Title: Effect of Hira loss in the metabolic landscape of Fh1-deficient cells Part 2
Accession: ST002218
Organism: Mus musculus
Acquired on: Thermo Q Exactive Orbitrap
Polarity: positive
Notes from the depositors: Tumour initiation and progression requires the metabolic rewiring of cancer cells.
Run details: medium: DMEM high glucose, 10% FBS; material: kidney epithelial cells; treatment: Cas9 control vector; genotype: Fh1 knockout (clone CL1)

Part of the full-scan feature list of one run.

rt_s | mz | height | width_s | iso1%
551 | 212.081 | 5.3e5 | 32 | -
551 | 212.064 | 4.6e5 | 35 | -
551 | 234.108 | 4.4e5 | 29 | -
551 | 172.110 | 1.8e5 | 7 | -
551 | 210.170 | 1.5e5 | 6 | -
551 | 286.139 | 1.4e5 | 7 | -
551 | 391.189 | 1.4e5 | 12 | -
551 | 390.105 | 1.4e5 | 19 | -
551 | 424.217 | 1.2e5 | 11 | -
553 | 114.091 | 1.4e6 | 65 | -
553 | 88.076 | 7.4e5 | 16 | -
553 | 120.052 | 4.7e5 | 15 | -
553 | 102.058 | 3.1e5 | 10 | -
553 | 330.096 | 2.4e5 | 12 | -
553 | 186.124 | 2.2e5 | 55 | -
553 | 383.115 | 1.7e5 | 16 | -
553 | 246.133 | 1.7e5 | 20 | -
554 | 133.061 | 1.0e6 | 12 | -
554 | 358.197 | 1.0e6 | 15 | 21
554 | 120.078 | 9.4e5 | 6 | -
554 | 120.101 | 6.4e5 | 6 | -
554 | 448.063 | 5.7e5 | 19 | -
554 | 391.101 | 5.7e5 | 20 | 9
554 | 120.051 | 5.4e5 | 10 | -
554 | 98.060 | 4.1e5 | 16 | -
554 | 270.148 | 3.8e5 | 30 | -
554 | 308.114 | 3.6e5 | 15 | -
554 | 522.290 | 3.6e5 | 17 | -
554 | 406.131 | 2.5e5 | 20 | -
554 | 251.054 | 2.4e5 | 14 | -
554 | 466.227 | 2.2e5 | 12 | -
554 | 168.069 | 2.0e5 | 29 | -
554 | 176.092 | 2.0e5 | 16 | -
554 | 380.151 | 1.8e5 | 15 | -
554 | 162.076 | 1.7e5 | 12 | -
554 | 306.181 | 1.4e5 | 12 | -
555 | 213.094 | 1.1e6 | 30 | -
555 | 331.153 | 1.0e6 | 19 | -
555 | 502.275 | 4.4e5 | 16 | -
555 | 244.079 | 4.2e5 | 19 | -
555 | 421.200 | 3.3e5 | 9 | -
555 | 304.100 | 2.7e5 | 10 | -
555 | 129.139 | 2.5e5 | 57 | -
555 | 283.101 | 2.5e5 | 7 | -
555 | 505.221 | 2.3e5 | 9 | -
555 | 164.029 | 2.1e5 | 5 | -
555 | 732.551 | 1.7e5 | 14 | -
555 | 221.063 | 1.4e5 | 12 | -
556 | 212.103 | 9.4e5 | 21 | -
556 | 104.107 | 6.5e5 | 10 | -
556 | 233.063 | 6.3e5 | 12 | -
556 | 97.076 | 5.9e5 | 11 | -
556 | 446.066 | 5.1e5 | 19 | -
556 | 143.081 | 4.0e5 | 16 | -
556 | 276.191 | 2.6e5 | 10 | -
556 | 221.138 | 2.2e5 | 6 | -
556 | 400.114 | 2.0e5 | 11 | -
556 | 73.065 | 1.8e5 | 6 | -
556 | 103.052 | 1.8e5 | 9 | -
556 | 108.081 | 1.8e5 | 15 | -
556 | 222.169 | 1.6e5 | 19 | -
556 | 239.149 | 1.5e5 | 75 | -
556 | 410.184 | 1.2e5 | 19 | -
558 | 229.118 | 9.2e5 | 59 | -
558 | 84.044 | 8.8e5 | 7 | -
558 | 212.109 | 5.0e5 | 30 | -
558 | 125.071 | 4.4e5 | 17 | -
558 | 260.160 | 4.0e5 | 12 | -
558 | 212.071 | 2.6e5 | 9 | -
558 | 346.031 | 2.5e5 | 29 | -
558 | 155.043 | 2.3e5 | 12 | -
558 | 488.178 | 2.2e5 | 14 | -
558 | 212.135 | 2.2e5 | 12 | -
558 | 219.047 | 2.2e5 | 14 | -
559 | 378.133 | 6.7e5 | 37 | -
559 | 120.080 | 4.7e5 | 12 | -
559 | 212.010 | 4.3e5 | 21 | -
559 | 288.253 | 3.8e5 | 70 | -
559 | 120.050 | 3.3e5 | 14 | -
559 | 212.075 | 3.3e5 | 24 | -
559 | 282.118 | 2.2e5 | 20 | -
559 | 170.058 | 1.9e5 | 14 | -
559 | 760.583 | 1.9e5 | 19 | -
559 | 126.091 | 1.7e5 | 29 | -
560 | 308.091 | 5.0e5 | 41 | -
560 | 422.184 | 3.2e5 | 20 | -
560 | 439.210 | 2.1e5 | 16 | -
560 | 524.215 | 1.8e5 | 9 | -
560 | 758.566 | 1.7e5 | 16 | -
560 | 191.128 | 1.5e5 | 15 | -
561 | 132.077 | 1.1e6 | 5 | -
561 | 602.189 | 3.1e5 | 25 | -
561 | 394.189 | 2.2e5 | 19 | -
561 | 213.121 | 2.0e5 | 6 | -
561 | 434.085 | 2.0e5 | 10 | -
563 | 335.094 | 6.1e5 | 11 | -
563 | 222.997 | 2.8e5 | 15 | -
563 | 320.074 | 1.7e5 | 17 | -
563 | 125.107 | 1.5e5 | 11 | -
564 | 157.170 | 4.5e5 | 70 | -
564 | 296.066 | 4.1e5 | 7 | -
564 | 305.251 | 3.3e5 | 91 | -
564 | 332.095 | 2.8e5 | 11 | -
564 | 570.178 | 2.5e5 | 6 | -
564 | 546.182 | 2.1e5 | 7 | -
565 | 491.180 | 1.0e6 | 10 | 25
565 | 88.076 | 6.8e5 | 24 | -
565 | 560.205 | 4.3e5 | 12 | 17
565 | 537.195 | 3.5e5 | 6 | -
565 | 241.129 | 2.7e5 | 15 | -
565 | 174.992 | 2.6e5 | 16 | -
565 | 117.091 | 2.2e5 | 10 | -
565 | 127.087 | 1.8e5 | 7 | -
566 | 310.113 | 7.1e5 | 12 | -
566 | 484.106 | 5.1e5 | 5 | -
566 | 146.980 | 2.6e5 | 17 | -
566 | 274.091 | 2.5e5 | 10 | -
566 | 236.150 | 2.4e5 | 17 | -
566 | 180.159 | 2.3e5 | 10 | -
566 | 292.103 | 2.3e5 | 6 | -
566 | 401.214 | 1.9e5 | 6 | -
566 | 451.187 | 1.6e5 | 6 | -
566 | 138.066 | 1.5e5 | 7 | -
567 | 86.060 | 9.1e5 | 32 | -
567 | 88.112 | 2.4e5 | 16 | -
569 | 343.153 | 1.0e6 | 10 | -
569 | 98.984 | 8.2e5 | 19 | -
569 | 336.087 | 4.8e5 | 14 | -
569 | 345.188 | 4.6e5 | 12 | -
569 | 140.011 | 4.2e5 | 74 | -
569 | 352.117 | 3.9e5 | 15 | -
569 | 95.060 | 3.4e5 | 12 | -
569 | 398.033 | 2.8e5 | 15 | -
569 | 606.219 | 2.7e5 | 9 | -
569 | 115.075 | 1.9e5 | 12 | -
570 | 201.016 | 9.4e5 | 12 | -
570 | 260.172 | 6.9e5 | 14 | -
570 | 196.064 | 6.0e5 | 11 | -
570 | 245.080 | 5.8e5 | 12 | -
570 | 144.982 | 5.3e5 | 66 | -
570 | 773.075 | 4.3e5 | 6 | -
570 | 258.080 | 4.2e5 | 9 | -
570 | 114.055 | 3.7e5 | 10 | -
570 | 523.047 | 3.2e5 | 7 | -
571 | 495.109 | 6.3e5 | 7 | -
571 | 191.103 | 2.6e5 | 10 | -
571 | 136.112 | 2.3e5 | 7 | -
571 | 332.185 | 2.1e5 | 5 | -
572 | 247.140 | 1.3e6 | 12 | -
572 | 446.159 | 8.7e5 | 11 | -
572 | 258.063 | 8.5e5 | 9 | -
572 | 86.095 | 2.7e5 | 26 | -
572 | 332.147 | 2.5e5 | 5 | -
574 | 501.066 | 9.3e5 | 12 | -
574 | 126.017 | 6.6e5 | 7 | -
574 | 626.080 | 6.4e5 | 7 | -
575 | 127.021 | 9.5e5 | 11 | -
575 | 258.149 | 6.7e5 | 19 | -
575 | 258.180 | 3.3e5 | 22 | -
576 | 143.049 | 1.1e6 | 12 | -
576 | 253.033 | 7.9e5 | 9 | -
576 | 148.004 | 5.7e5 | 15 | -
577 | 108.011 | 1.5e6 | 10 | -
577 | 376.051 | 1.4e6 | 9 | -
577 | 169.044 | 2.2e5 | 7 | -
579 | 258.088 | 1.4e6 | 24 | -
579 | 258.152 | 1.3e6 | 35 | -
579 | 131.082 | 8.7e5 | 15 | -
579 | 590.112 | 4.5e5 | 7 | -
580 | 465.099 | 9.4e5 | 7 | -
580 | 127.019 | 4.3e5 | 10 | -
580 | 71.072 | 1.9e5 | 20 | -
581 | 115.050 | 2.9e5 | 20 | -
581 | 258.168 | 2.3e5 | 17 | -
581 | 91.988 | 1.8e5 | 25 | -
582 | 258.084 | 1.2e6 | 19 | -
582 | 258.157 | 1.2e6 | 15 | -
582 | 633.153 | 8.7e5 | 7 | -
582 | 87.079 | 5.4e5 | 11 | -
582 | 72.055 | 4.6e5 | 12 | -
582 | 258.037 | 2.9e5 | 26 | -
582 | 104.105 | 2.9e5 | 24 | -
582 | 283.110 | 2.6e5 | 14 | -
584 | 258.161 | 1.2e6 | 6 | -
584 | 258.063 | 9.2e5 | 7 | -
584 | 258.136 | 9.1e5 | 7 | -
584 | 124.087 | 6.6e5 | 38 | -
585 | 325.154 | 1.2e6 | 10 | -
585 | 97.040 | 2.6e5 | 10 | -
586 | 600.266 | 7.8e5 | 10 | -
586 | 74.060 | 6.1e5 | 6 | -
586 | 71.072 | 2.8e5 | 10 | -
586 | 86.095 | 2.8e5 | 12 | -
586 | 361.087 | 2.7e5 | 19 | -
586 | 564.358 | 2.4e5 | 9 | -
587 | 646.282 | 1.4e6 | 9 | -
589 | 258.071 | 1.2e6 | 12 | -
589 | 258.226 | 9.4e5 | 21 | -
589 | 132.107 | 6.4e5 | 16 | -
589 | 136.022 | 5.0e5 | 5 | -
590 | 257.996 | 1.5e6 | 5 | -
590 | 262.102 | 1.3e6 | 15 | -
590 | 98.984 | 1.1e6 | 31 | -
590 | 124.999 | 1.0e6 | 25 | -
590 | 261.604 | 2.4e5 | 12 | -
591 | 257.992 | 7.2e5 | 6 | -
591 | 258.140 | 6.3e5 | 7 | -
591 | 258.076 | 4.4e5 | 10 | -
591 | 662.209 | 2.2e5 | 10 | -
591 | 221.138 | 1.8e5 | 9 | -
592 | 125.000 | 6.6e5 | 18 | -
592 | 476.306 | 4.2e5 | 35 | -
592 | 283.110 | 3.9e5 | 9 | -
592 | 81.045 | 2.7e5 | 13 | -
594 | 111.055 | 1.5e6 | 6 | -
594 | 362.084 | 1.4e6 | 18 | -
594 | 132.098 | 6.4e5 | 10 | -
594 | 386.168 | 5.7e5 | 10 | -
594 | 189.087 | 5.1e5 | 10 | -
595 | 336.087 | 6.7e5 | 15 | -
595 | 258.136 | 4.4e5 | 6 | -
595 | 538.198 | 3.1e5 | 14 | -
596 | 491.180 | 1.3e6 | 13 | -
596 | 108.056 | 7.8e5 | 26 | -
596 | 451.187 | 4.6e5 | 15 | -
596 | 90.091 | 4.1e5 | 19 | -
596 | 146.980 | 2.8e5 | 20 | -
596 | 222.170 | 2.0e5 | 10 | -
596 | 416.055 | 1.3e5 | 8 | -
597 | 340.153 | 7.5e5 | 10 | -
597 | 296.065 | 5.8e5 | 14 | -
597 | 290.134 | 4.5e5 | 10 | -
597 | 405.106 | 3.0e5 | 8 | -
597 | 212.062 | 2.7e5 | 16 | -
597 | 365.207 | 2.0e5 | 9 | -
597 | 702.267 | 1.9e5 | 14 | -
599 | 111.055 | 9.7e5 | 13 | -
599 | 536.165 | 2.7e5 | 14 | -
599 | 100.112 | 1.9e5 | 15 | -
599 | 351.123 | 1.7e5 | 18 | -
599 | 224.128 | 1.6e5 | 14 | -
600 | 88.076 | 6.6e5 | 5 | -
600 | 375.198 | 3.3e5 | 9 | -
600 | 217.107 | 2.7e5 | 21 | -
600 | 228.123 | 2.3e5 | 18 | -
600 | 158.154 | 2.3e5 | 14 | -
600 | 195.122 | 2.0e5 | 25 | -
600 | 349.153 | 2.0e5 | 14 | -
600 | 148.004 | 1.8e5 | 9 | -
600 | 235.041 | 1.6e5 | 5 | -
600 | 231.097 | 1.5e5 | 18 | -
600 | 73.065 | 1.4e5 | 16 | -
600 | 468.111 | 1.4e5 | 8 | -
601 | 157.074 | 7.7e5 | 19 | -
601 | 92.016 | 6.6e5 | 11 | -
601 | 288.253 | 2.8e5 | 18 | -
601 | 212.112 | 2.1e5 | 6 | -
601 | 365.078 | 1.7e5 | 10 | -
601 | 108.081 | 1.5e5 | 13 | -
601 | 146.081 | 1.5e5 | 13 | -
601 | 570.179 | 1.4e5 | 9 | -
602 | 141.113 | 5.7e5 | 20 | -
602 | 335.095 | 3.9e5 | 15 | -
602 | 196.080 | 3.0e5 | 25 | -
602 | 212.010 | 2.6e5 | 18 | -
602 | 378.133 | 2.3e5 | 16 | -
602 | 208.162 | 2.2e5 | 18 | -
602 | 284.080 | 2.1e5 | 8 | -
602 | 233.113 | 1.6e5 | 11 | -
602 | 100.039 | 1.4e5 | 6 | -
602 | 288.225 | 1.4e5 | 13 | -
602 | 212.072 | 1.4e5 | 9 | -
602 | 411.093 | 1.2e5 | 9 | -
602 | 323.110 | 1.2e5 | 6 | -
602 | 93.045 | 1.2e5 | 13 | -
602 | 142.123 | 1.2e5 | 10 | -
604 | 321.115 | 9.3e5 | 10 | -
604 | 98.984 | 6.8e5 | 9 | -
604 | 241.154 | 4.8e5 | 20 | -
604 | 136.062 | 4.5e5 | 19 | -
604 | 351.113 | 4.0e5 | 18 | -
604 | 215.094 | 4.0e5 | 20 | -
604 | 95.060 | 3.8e5 | 25 | -
604 | 257.149 | 3.0e5 | 15 | -
604 | 151.096 | 2.7e5 | 20 | -
604 | 212.078 | 2.5e5 | 10 | -
604 | 116.071 | 2.0e5 | 23 | -
604 | 99.055 | 2.0e5 | 20 | -
604 | 153.991 | 2.0e5 | 8 | -
604 | 156.066 | 1.8e5 | 14 | -
604 | 156.023 | 1.7e5 | 11 | -
604 | 156.089 | 1.5e5 | 6 | -
604 | 156.130 | 1.4e5 | 13 | -
604 | 212.131 | 1.4e5 | 9 | -
604 | 116.107 | 1.4e5 | 11 | -
604 | 122.081 | 1.3e5 | 10 | -
604 | 156.138 | 1.2e5 | 7 | -
605 | 350.121 | 1.2e6 | 23 | -
605 | 315.158 | 1.0e6 | 14 | 15
605 | 403.232 | 9.4e5 | 31 | 24
605 | 217.129 | 8.9e5 | 14 | 15
605 | 212.106 | 7.0e5 | 19 | -
605 | 212.104 | 5.7e5 | 14 | -
605 | 400.244 | 5.4e5 | 23 | -
605 | 149.023 | 4.5e5 | 26 | -
605 | 156.084 | 4.2e5 | 11 | -
605 | 276.195 | 4.0e5 | 18 | -
605 | 212.081 | 3.5e5 | 16 | -
605 | 391.284 | 2.9e5 | 18 | -
605 | 123.055 | 2.9e5 | 16 | -
605 | 112.087 | 2.7e5 | 18 | -
605 | 330.139 | 2.7e5 | 20 | -
605 | 313.175 | 2.7e5 | 15 | -
605 | 298.096 | 2.7e5 | 16 | -
605 | 111.066 | 2.6e5 | 9 | -
605 | 212.178 | 2.3e5 | 15 | -
605 | 332.185 | 2.2e5 | 15 | -
605 | 389.104 | 2.1e5 | 7 | -
605 | 389.146 | 1.8e5 | 9 | -
605 | 237.169 | 1.7e5 | 25 | -
605 | 193.133 | 1.7e5 | 11 | -
605 | 89.071 | 1.7e5 | 19 | -
605 | 107.070 | 1.6e5 | 14 | -
605 | 127.087 | 1.5e5 | 16 | -
605 | 401.195 | 1.5e5 | 11 | -
605 | 142.086 | 1.5e5 | 10 | -
605 | 506.296 | 1.3e5 | 8 | -
605 | 156.098 | 1.3e5 | 14 | -
605 | 256.165 | 1.3e5 | 8 | -
605 | 254.994 | 1.2e5 | 14 | -
605 | 275.103 | 1.2e5 | 10 | -
606 | 178.059 | 1.3e6 | 14 | 9
606 | 212.084 | 7.6e5 | 23 | -
606 | 88.076 | 7.1e5 | 12 | -
606 | 212.087 | 6.5e5 | 23 | -
606 | 144.982 | 5.8e5 | 28 | -
606 | 86.060 | 5.5e5 | 19 | -
606 | 279.159 | 3.5e5 | 21 | -
606 | 383.217 | 3.4e5 | 18 | -
606 | 147.168 | 3.3e5 | 20 | -
606 | 309.129 | 3.3e5 | 10 | -
606 | 212.127 | 3.1e5 | 16 | -
606 | 382.200 | 3.0e5 | 10 | -
606 | 344.034 | 2.7e5 | 10 | -
606 | 117.091 | 2.4e5 | 16 | -
606 | 346.031 | 2.3e5 | 15 | -
606 | 246.079 | 2.3e5 | 11 | -
606 | 564.358 | 2.0e5 | 19 | -
606 | 82.052 | 2.0e5 | 14 | -
606 | 166.086 | 1.8e5 | 10 | -
606 | 333.086 | 1.6e5 | 10 | -
606 | 183.078 | 1.5e5 | 16 | -
606 | 203.223 | 1.4e5 | 11 | -
606 | 361.222 | 1.3e5 | 13 | -
606 | 431.198 | 1.2e5 | 11 | -
606 | 122.096 | 1.2e5 | 11 | -
606 | 117.066 | 1.2e5 | 10 | -
606 | 139.050 | 1.2e5 | 10 | -
607 | 445.165 | 1.2e6 | 15 | 16
607 | 332.005 | 3.1e5 | 18 | -
607 | 656.252 | 3.0e5 | 11 | -
607 | 189.123 | 3.0e5 | 14 | -
607 | 174.992 | 2.8e5 | 18 | -
607 | 424.186 | 2.8e5 | 20 | -
607 | 131.107 | 2.8e5 | 15 | -
607 | 546.183 | 2.6e5 | 11 | -
607 | 130.086 | 2.0e5 | 11 | -
607 | 163.053 | 1.7e5 | 11 | -
607 | 87.044 | 1.6e5 | 5 | -
607 | 128.071 | 1.5e5 | 18 | -
607 | 177.054 | 1.4e5 | 14 | -
607 | 216.066 | 1.4e5 | 9 | -
607 | 120.081 | 1.3e5 | 10 | -
607 | 343.211 | 1.3e5 | 7 | -
607 | 168.069 | 1.3e5 | 9 | -
607 | 212.123 | 1.2e5 | 19 | -
609 | 270.148 | 2.7e5 | 18 | -
609 | 404.187 | 2.7e5 | 11 | -
609 | 157.097 | 2.3e5 | 15 | -
609 | 200.172 | 2.1e5 | 6 | -
609 | 339.621 | 1.9e5 | 7 | -
609 | 430.071 | 1.3e5 | 11 | -
610 | 287.221 | 8.8e5 | 35 | -
610 | 250.051 | 7.4e5 | 18 | -
610 | 171.149 | 6.7e5 | 80 | -
610 | 191.040 | 5.4e5 | 12 | -
610 | 380.146 | 4.4e5 | 9 | -
610 | 402.128 | 3.1e5 | 12 | -
610 | 236.073 | 2.9e5 | 11 | -
610 | 257.090 | 2.5e5 | 9 | -
610 | 186.124 | 1.7e5 | 15 | -
610 | 215.023 | 1.6e5 | 11 | -
610 | 302.146 | 1.6e5 | 5 | -
610 | 425.178 | 1.5e5 | 10 | -
610 | 210.170 | 1.5e5 | 12 | -
610 | 337.109 | 1.5e5 | 5 | -
612 | 146.093 | 5.7e5 | 10 | -
614 | 130.008 | 1.4e6 | 5 | -
614 | 381.145 | 4.6e5 | 9 | -
615 | 147.054 | 8.7e5 | 16 | -
